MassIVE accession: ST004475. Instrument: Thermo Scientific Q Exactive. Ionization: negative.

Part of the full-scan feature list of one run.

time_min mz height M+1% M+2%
1.33 153.056 8.2e4 - -
1.33 164.072 7.9e4 - -
1.33 275.045 7.6e4 - -
1.33 157.994 6.7e4 - -
1.33 102.028 6.0e4 - -
1.34 147.066 3.3e5 - -
1.34 202.026 3.3e5 - -
1.34 202.091 2.4e5 - -
1.34 283.080 1.9e5 - -
1.34 117.019 1.8e5 - -
1.34 200.986 1.7e5 - -
1.34 131.035 1.2e5 - -
1.34 166.014 9.4e4 - -
1.34 168.066 9.3e4 - -
1.34 217.071 9.2e4 - -
1.34 450.175 8.2e4 - -
1.34 142.917 7.9e4 - -
1.34 124.040 7.6e4 - -
1.34 154.087 6.8e4 - -
1.35 115.921 1.9e5 - -
1.35 115.004 1.4e5 - -
1.35 172.098 1.3e5 - -
1.35 130.944 8.9e4 - -
1.35 111.009 7.9e4 - -
1.35 152.035 6.7e4 - -
1.35 100.934 6.3e4 - -
1.36 172.040 1.9e5 - -
1.36 173.995 1.0e5 - -
1.36 216.033 8.2e4 - -
1.36 178.051 8.1e4 - -
1.36 142.023 6.7e4 - -
1.36 100.926 6.1e4 - -
1.37 410.221 1.4e5 - -
1.37 135.051 9.7e4 - -
1.38 119.947 3.2e5 - -
1.38 353.014 1.6e5 - -
1.38 277.015 9.6e4 - -
1.38 121.944 9.2e4 - -
1.38 842.582 8.9e4 - -
1.38 141.030 8.6e4 - -
1.38 844.606 4.6e4 - -
1.39 189.861 3.0e5 - -
1.39 84.028 2.3e5 - -
1.39 191.859 1.7e5 - -
1.39 183.005 1.2e5 - -
1.39 219.855 1.1e5 - -
1.39 866.591 1.1e5 64 -
1.39 817.579 1.1e5 - -
1.39 278.995 1.1e5 - -
1.39 268.801 8.5e4 - -
1.39 182.009 7.9e4 - -
1.39 409.253 7.3e4 - -
1.39 152.047 7.2e4 - -
1.39 449.173 6.8e4 - -
1.39 654.302 6.7e4 - -
1.39 266.804 6.1e4 - -
1.39 165.056 5.7e4 - -
1.40 151.874 2.0e5 - -
1.40 173.842 1.4e5 - -
1.40 188.035 1.1e5 - -
1.40 191.857 7.7e4 - -
1.40 145.865 6.6e4 - -
1.40 165.067 5.8e4 - -
1.40 144.075 5.3e4 - -
1.41 156.866 2.8e5 - -
1.41 203.799 2.3e5 - -
1.41 134.945 1.6e5 - -
1.41 175.840 1.2e5 - -
1.41 205.072 1.1e5 - -
1.41 202.072 5.8e4 - -
1.42 220.814 3.3e5 - -
1.42 168.914 1.4e5 - -
1.42 138.860 1.2e5 - -
1.42 176.875 1.2e5 - -
1.42 184.927 9.4e4 - -
1.43 173.829 1.7e5 - -
1.43 427.169 1.6e5 - -
1.43 222.811 1.1e5 - -
1.43 221.852 9.7e4 - -
1.43 180.860 9.4e4 - -
1.43 170.911 8.9e4 - -
1.43 261.098 8.5e4 - -
1.43 178.859 6.6e4 - -
1.43 139.076 5.4e4 - -
1.43 301.129 4.8e4 - -
1.43 108.022 4.7e4 - -
1.43 156.998 4.6e4 - -
1.44 218.817 3.1e5 - -
1.44 126.905 2.7e5 - -
1.44 197.896 2.2e5 - -
1.44 176.981 1.2e5 - -
1.44 96.960 9.5e4 - -
1.44 365.118 8.9e4 - -
1.44 469.220 7.5e4 - -
1.44 514.284 7.2e4 - -
1.44 347.153 7.1e4 - -
1.44 210.931 7.0e4 - -
1.44 309.101 7.0e4 - -
1.44 429.166 6.4e4 - -
1.44 156.018 6.3e4 - -
1.45 155.911 2.3e5 - -
1.45 171.831 1.9e5 - -
1.45 194.956 1.2e5 - -
1.45 150.887 1.1e5 - -
1.45 192.049 1.1e5 - -
1.45 319.176 9.2e4 - -
1.45 276.978 7.2e4 - -
1.45 208.935 6.5e4 - -
1.45 153.982 6.3e4 - -
1.45 142.998 6.0e4 - -
1.45 497.251 5.8e4 - -
1.45 177.860 5.6e4 - -
1.45 227.129 5.3e4 - -
1.46 165.837 3.1e5 - -
1.46 157.908 1.7e5 - -
1.46 333.091 1.5e5 - -
1.46 138.890 1.4e5 - -
1.46 166.833 1.3e5 - -
1.46 330.919 1.2e5 - -
1.46 227.023 1.0e5 - -
1.46 173.004 8.1e4 - -
1.46 214.988 7.1e4 - -
1.46 239.013 6.0e4 - -
1.46 105.960 5.8e4 - -
1.46 162.773 5.8e4 - -
1.46 227.997 4.9e4 - -
1.47 158.847 3.0e5 - -
1.47 130.996 2.6e5 - -
1.48 152.884 1.3e5 - -
1.48 132.954 5.4e4 - -
1.48 132.993 5.3e4 - -
1.48 132.946 4.8e4 - -
1.48 146.867 1.5e5 - -
1.48 194.906 1.0e5 - -
1.48 130.957 1.0e5 - -
1.48 885.549 5.5e4 - -
1.48 148.864 5.3e4 - -
1.48 818.526 5.1e4 - -
1.48 319.056 4.5e4 - -
1.48 167.037 3.5e4 - -
1.49 127.981 2.1e5 - -
1.49 246.008 8.1e4 - -
1.49 102.056 3.8e4 - -
1.50 792.531 6.8e4 - -
1.50 152.937 5.6e4 - -
1.52 79.957 5.3e4 - -
1.52 88.040 4.1e4 - -
1.53 254.939 7.8e4 - -
1.54 199.061 3.3e4 - -
1.54 128.933 3.3e4 - -
1.55 100.934 4.2e4 - -
1.55 140.035 3.8e4 - -
1.55 102.028 3.3e4 - -
1.55 253.144 3.2e4 - -
1.56 816.531 1.4e5 57 -
1.56 169.017 7.3e4 - -
1.56 130.944 5.5e4 - -
1.56 251.945 4.8e4 - -
1.56 138.056 4.1e4 - -
1.56 168.030 3.9e4 - -
1.56 110.899 3.8e4 - -
1.56 155.108 3.5e4 - -
1.56 156.912 3.1e4 - -
1.57 248.973 7.8e4 - -
1.57 139.023 5.6e4 - -
1.57 234.931 3.6e4 - -
1.57 226.996 2.9e4 - -
1.58 130.889 1.9e5 - -
1.58 197.958 1.4e5 - -
1.58 231.077 8.1e4 - -
1.58 239.033 4.8e4 - -
1.58 155.035 2.9e4 - -
1.59 144.870 1.7e5 - -
1.59 258.921 5.6e4 - -
1.60 197.719 8.9e4 - -
1.60 199.954 6.0e4 - -
1.60 179.035 3.4e4 - -
1.61 128.892 1.8e5 - -
1.61 132.886 7.5e4 - -
1.61 332.059 3.3e4 - -
1.62 158.871 3.0e4 - -
1.63 252.941 2.0e5 - -
1.63 200.951 3.6e4 - -
1.64 129.006 6.5e4 - -
1.64 127.874 3.2e4 - -
1.65 212.970 3.6e4 - -
1.65 125.024 3.0e4 - -
1.66 82.030 8.8e4 - -
1.66 159.905 3.1e4 - -
1.67 156.963 3.2e4 - -
1.68 197.719 5.9e4 - -
1.68 195.724 4.9e4 - -
1.69 140.964 1.8e5 - -
1.73 197.897 4.4e4 - -
1.73 195.899 3.5e4 - -
1.74 269.838 3.6e4 - -
1.76 283.080 3.1e4 - -
1.77 271.835 3.6e4 - -
1.77 85.974 3.3e4 - -
1.79 242.961 3.5e4 - -
1.82 179.842 5.8e4 - -
1.83 177.845 4.8e4 - -
1.84 218.103 3.0e4 - -
1.85 259.816 2.6e5 - -
1.85 219.845 1.1e5 - -
1.85 195.976 1.0e5 - -
1.85 221.842 8.1e4 - -
1.85 258.819 4.7e4 - -
1.85 299.829 4.1e4 - -
1.85 301.826 4.0e4 - -
1.85 261.813 3.6e4 - -
1.85 223.849 3.0e4 - -
1.86 87.973 5.3e4 - -
1.86 253.827 4.8e4 - -
1.86 197.973 4.5e4 - -
1.86 256.822 3.9e4 - -
1.86 263.852 3.5e4 - -
1.88 193.979 6.8e4 - -
1.88 175.965 3.2e4 - -
1.89 182.930 2.6e5 - -
1.89 184.927 9.6e4 - -
1.89 106.041 7.8e4 - -
1.89 278.938 3.9e4 - -
1.89 89.970 3.9e4 - -
1.89 199.964 3.5e4 - -
1.90 209.949 1.6e5 - -
1.90 459.327 1.4e5 - -
1.90 142.973 1.2e5 - -
1.90 140.976 1.2e5 - -
1.90 200.961 7.9e4 - -
1.90 164.984 7.5e4 - -
1.90 519.347 5.4e4 37 -
1.90 163.988 3.6e4 - -
1.90 403.264 3.3e4 - -
1.90 208.991 3.3e4 - -
1.90 219.027 3.0e4 - -
1.91 186.104 3.2e5 - -
1.91 118.918 1.1e5 - -
1.91 159.939 1.0e5 - -
1.91 215.051 9.8e4 - -
1.92 140.994 3.1e5 - -
1.92 113.061 2.4e5 - -
1.92 353.138 2.3e5 - -
1.92 415.174 2.2e5 - -
1.92 411.179 2.2e5 - -
1.92 413.195 2.1e5 - -
1.92 301.217 1.9e5 - -
1.92 381.169 1.9e5 - -
1.92 415.211 1.6e5 - -
1.92 457.221 1.4e5 - -
1.92 139.998 1.2e5 - -
1.92 473.216 1.2e5 - -
1.92 236.096 1.1e5 - -
1.92 295.264 1.1e5 - -
1.92 469.221 1.1e5 - -
1.92 196.011 9.9e4 - -
1.92 142.991 9.9e4 - -
1.92 339.200 9.1e4 - -
1.92 379.197 7.5e4 - -
1.92 139.076 4.6e4 - -
1.92 173.004 4.3e4 - -
1.93 602.346 3.5e5 29 -
1.93 213.150 3.4e5 - -
1.93 241.073 3.3e5 - -
1.93 273.135 3.3e5 - -
1.93 357.169 3.2e5 - -
1.93 205.035 3.2e5 - -
1.93 95.025 3.2e5 - -
1.93 399.179 3.1e5 - -
1.93 317.161 2.9e5 - -
1.93 355.153 2.9e5 - -
1.93 816.531 2.7e5 52 32
1.93 480.309 2.7e5 - -
1.93 331.176 2.5e5 - -
1.93 885.549 2.4e5 46 -
1.93 135.012 2.4e5 - -
1.93 123.057 2.3e5 - -
1.93 105.017 2.3e5 - -
1.93 313.100 2.1e5 - -
1.93 199.170 2.1e5 - -
1.93 129.020 2.1e5 - -
1.93 253.145 2.0e5 - -
1.93 393.278 2.0e5 - -
1.93 578.346 2.0e5 32 -
1.93 816.575 2.0e5 - -
1.93 397.164 1.9e5 - -
1.93 333.192 1.8e5 - -
1.93 163.077 1.7e5 - -
1.93 452.278 1.7e5 - -
1.93 411.158 1.7e5 - -
1.93 269.140 1.7e5 - -
1.93 299.259 1.7e5 - -
1.93 599.320 1.5e5 - -
1.93 333.156 1.5e5 - -
1.93 184.098 1.5e5 - -
1.93 455.205 1.5e5 - -
1.93 439.211 1.5e5 - -
1.93 381.192 1.5e5 - -
1.93 333.092 1.4e5 - -
1.93 311.223 1.4e5 - -
1.93 347.171 1.4e5 - -
1.93 192.049 1.3e5 - -
1.93 389.218 1.3e5 - -
1.93 227.202 1.3e5 - -
1.93 391.198 1.3e5 - -
1.93 279.233 1.3e5 - -
1.93 810.529 1.3e5 44 -
1.93 405.213 1.2e5 - -
1.93 172.040 1.2e5 - -
1.93 199.134 1.2e5 - -
1.93 792.531 1.2e5 - -
1.93 375.203 1.2e5 - -
1.93 301.166 1.1e5 - -
1.93 299.150 1.1e5 - -
1.93 227.129 1.1e5 - -
1.93 373.187 1.1e5 - -
1.93 345.192 1.1e5 - -
1.93 619.289 1.1e5 - -
1.93 241.217 1.1e5 - -
1.93 296.082 1.1e5 - -
1.93 229.145 1.0e5 - -
1.93 137.072 9.9e4 - -
1.93 367.244 9.7e4 - -
1.93 285.207 9.7e4 - -
1.93 868.607 9.7e4 - -
1.93 580.362 9.7e4 - -
1.93 275.150 9.6e4 - -
1.93 361.224 9.5e4 - -
1.93 227.165 9.2e4 - -
1.93 500.278 8.7e4 - -
1.93 361.187 8.6e4 - -
1.93 269.249 8.3e4 - -
1.93 188.035 8.1e4 - -
1.93 857.518 8.1e4 - -
1.93 409.208 7.9e4 - -
1.93 173.118 7.9e4 - -
1.93 345.155 7.5e4 - -
1.93 363.203 7.5e4 - -
1.93 738.507 7.3e4 - -
1.93 187.134 7.1e4 - -
1.93 191.020 7.1e4 - -
1.93 217.108 6.5e4 - -
1.93 239.129 6.4e4 - -
1.93 253.217 5.7e4 - -
1.93 321.155 5.4e4 - -
1.93 840.532 5.4e4 - -
1.93 177.092 5.2e4 - -
1.93 419.229 5.1e4 - -
1.94 558.333 3.1e5 30 29
1.94 319.176 3.1e5 - -
1.94 339.145 2.2e5 - -
1.94 578.302 2.1e5 - -
1.94 277.129 1.7e5 - -
1.94 201.113 1.5e5 - -
1.94 243.124 1.4e5 - -
1.94 365.182 1.3e5 - -
1.94 229.108 1.3e5 - -
1.94 351.166 1.3e5 - -
1.94 335.171 1.3e5 - -
1.94 145.087 1.3e5 - -
1.94 271.119 1.2e5 - -
1.94 287.150 1.1e5 - -
1.94 201.077 1.1e5 - -
1.94 172.098 1.1e5 - -
1.94 307.140 1.0e5 - -
1.94 315.145 1.0e5 - -
1.94 289.129 1.0e5 - -
1.94 147.066 9.8e4 - -
1.94 104.021 9.4e4 - -
1.94 257.140 8.9e4 - -
1.94 159.103 8.3e4 - -
1.94 319.140 7.3e4 - -
1.94 133.992 7.3e4 - -
1.94 291.145 7.3e4 - -
1.94 231.087 7.0e4 - -
1.94 410.201 6.9e4 - -
1.94 257.103 6.5e4 - -
1.94 213.113 6.1e4 - -
1.94 153.092 5.3e4 - -
1.94 164.035 4.9e4 - -
1.94 197.082 4.6e4 - -
1.94 137.061 4.0e4 - -
1.94 123.045 3.7e4 - -
1.95 187.098 3.2e5 - -
1.95 305.161 3.0e5 - -
1.95 98.967 2.6e5 - -
1.95 166.835 2.2e5 - -
1.95 264.008 1.8e5 - -
1.95 141.070 1.5e5 - -
1.95 187.061 9.8e4 - -
1.95 333.138 6.1e4 - -
1.95 245.103 6.0e4 - -
1.95 94.965 5.9e4 - -
1.95 541.149 5.6e4 - -
1.95 121.072 4.9e4 - -
1.95 165.056 4.5e4 - -
1.96 164.838 1.9e5 - -
1.96 163.840 9.1e4 - -
1.96 173.829 6.1e4 - -
1.97 192.067 1.6e5 - -
